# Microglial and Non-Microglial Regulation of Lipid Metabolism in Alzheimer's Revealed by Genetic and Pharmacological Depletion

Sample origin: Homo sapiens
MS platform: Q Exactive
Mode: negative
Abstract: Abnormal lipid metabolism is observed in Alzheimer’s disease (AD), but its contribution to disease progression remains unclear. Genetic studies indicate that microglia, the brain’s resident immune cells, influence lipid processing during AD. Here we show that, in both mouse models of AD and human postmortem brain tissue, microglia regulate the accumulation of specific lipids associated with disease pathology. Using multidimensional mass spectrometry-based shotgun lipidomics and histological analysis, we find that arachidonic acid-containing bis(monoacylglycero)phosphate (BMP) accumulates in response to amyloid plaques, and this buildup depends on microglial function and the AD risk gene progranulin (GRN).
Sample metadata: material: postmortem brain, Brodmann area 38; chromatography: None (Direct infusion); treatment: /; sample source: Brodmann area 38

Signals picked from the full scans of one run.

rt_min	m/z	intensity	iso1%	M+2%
3.64	868.520	7.0e4	-	-
3.64	859.422	6.9e4	-	-
3.64	811.562	6.9e4	-	-
3.64	578.909	6.8e4	-	-
3.64	698.464	6.4e4	-	-
3.65	778.895	8.0e4	-	-
3.65	695.903	7.9e4	-	-
3.65	625.949	7.7e4	-	-
3.65	595.884	6.6e4	-	-
3.65	566.518	6.1e4	-	-
3.65	780.524	9.2e4	-	-
3.65	833.923	7.0e4	-	-
3.65	586.859	5.8e4	-	-
3.66	620.860	6.2e4	-	-
3.67	659.941	4.1e5	-	-
3.67	564.531	2.7e5	-	-
3.67	608.947	2.0e5	-	-
3.67	712.982	1.9e5	-	-
3.67	824.929	9.8e4	-	-
3.67	780.944	7.4e4	-	-
3.67	809.427	6.3e4	-	-
3.67	867.924	6.2e4	-	-
3.67	766.564	5.9e4	-	-
3.68	724.480	3.5e5	-	-
3.68	807.529	1.8e5	-	-
3.68	792.547	1.3e5	-	-
3.68	991.910	1.1e5	-	-
3.68	860.536	1.1e5	-	-
3.68	959.918	1.0e5	-	-
3.68	684.938	9.9e4	-	-
3.68	567.530	8.7e4	-	-
3.68	758.491	8.5e4	-	-
3.68	723.490	7.2e4	-	-
3.68	886.500	6.3e4	-	-
3.68	684.536	6.0e4	-	-
3.68	785.510	6.0e4	-	-
3.69	728.005	1.5e5	-	-
3.69	810.557	1.2e5	-	-
3.69	577.450	8.8e4	-	-
3.69	696.474	8.4e4	-	-
3.69	874.924	7.4e4	-	-
3.69	900.918	5.8e4	-	-
3.70	610.446	1.5e5	-	-
3.70	760.981	1.1e5	-	-
3.70	710.966	8.3e4	-	-
3.70	957.915	6.2e4	-	-
3.70	874.601	5.8e4	-	-
3.72	626.945	2.3e5	-	-
3.72	841.572	1.6e5	-	-
3.72	905.510	6.4e4	-	-
3.72	702.510	6.0e4	-	-
3.72	781.528	5.9e4	-	-
3.72	658.944	1.3e5	-	-
3.72	678.902	1.1e5	-	-
3.72	708.931	8.2e4	-	-
3.76	795.566	1.2e5	-	-
3.77	841.926	1.0e5	-	-
3.77	628.906	7.5e4	-	-
3.78	856.923	6.6e4	-	-
3.79	901.537	7.8e4	-	-
3.79	943.419	7.7e4	-	-
3.79	776.501	7.3e4	-	-
3.79	900.919	6.7e4	-	-
3.79	646.608	6.4e4	-	-
3.79	790.496	6.2e4	-	-
3.79	856.563	5.8e4	-	-
3.80	630.535	6.8e4	-	-
3.80	640.341	5.8e4	-	-
3.81	817.928	7.7e4	-	-
3.81	563.500	7.5e4	-	-
3.82	710.440	8.7e4	-	-
3.82	604.357	6.0e4	-	-
3.84	780.524	7.4e4	-	-
3.85	734.465	9.5e4	-	-
3.85	762.996	6.7e4	-	-
3.85	893.530	6.5e4	-	-
3.86	848.501	6.3e4	-	-
3.87	859.926	1.4e5	-	-
3.87	842.585	1.1e5	-	-
3.87	916.844	9.9e4	-	-
3.87	585.483	8.8e4	-	-
3.87	606.875	6.1e4	-	-
3.89	973.830	6.1e4	-	-
3.89	645.906	6.0e4	-	-
3.92	976.415	1.0e5	-	-
3.93	598.427	6.1e4	-	-
3.93	587.498	1.3e5	-	-
3.93	876.616	8.9e4	-	-
3.93	943.796	8.2e4	-	-
3.93	862.610	8.0e4	-	-
3.93	583.452	6.7e4	-	-
3.93	993.416	6.1e4	-	-
3.94	700.411	1.7e5	-	-
3.94	563.518	7.1e4	-	-
3.94	660.547	6.6e4	-	-
3.94	861.887	6.3e4	-	-
3.94	560.471	6.1e4	-	-
